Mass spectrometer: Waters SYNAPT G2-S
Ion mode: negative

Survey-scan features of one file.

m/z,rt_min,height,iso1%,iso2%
337.231,18.45,5.2e2,-,-
639.408,18.45,4.7e2,-,-
500.826,18.45,3.8e2,-,-
379.257,18.50,1.4e3,-,-
714.425,18.50,1.0e3,-,-
229.093,18.50,8.2e2,-,-
267.145,18.50,6.6e2,-,-
335.182,18.50,4.0e2,-,-
179.078,18.56,7.0e2,-,-
142.990,18.56,5.2e2,-,-
509.120,18.56,5.1e2,-,-
222.844,18.56,4.0e2,-,-
323.183,18.56,3.9e2,-,-
340.933,18.61,6.1e2,-,-
371.233,18.61,5.2e2,-,-
508.121,18.61,4.1e2,-,-
307.153,18.66,9.3e2,35,-
237.113,18.66,7.5e2,-,-
239.068,18.66,4.3e2,-,-
341.193,18.66,4.1e2,-,-
187.048,18.66,3.8e2,-,-
265.148,18.71,9.7e3,15,-
100.944,18.71,4.5e3,-,-
298.884,18.71,5.8e2,-,-
228.906,18.76,8.0e2,-,-
333.128,18.76,6.7e2,-,-
379.145,18.81,5.4e2,-,-
241.146,18.89,7.7e2,-,-
200.864,18.89,6.6e2,-,-
950.592,18.94,7.0e2,-,-
377.262,18.94,5.2e2,-,-
84.950,18.94,4.8e2,-,-
100.937,18.94,4.2e2,-,-
309.203,18.94,3.8e2,-,-
263.166,18.99,7.0e2,-,-
158.901,18.99,6.4e2,-,-
295.175,18.99,4.7e2,-,-
206.999,18.99,4.1e2,-,-
180.866,18.99,3.8e2,-,-
139.016,19.04,3.7e3,-,-
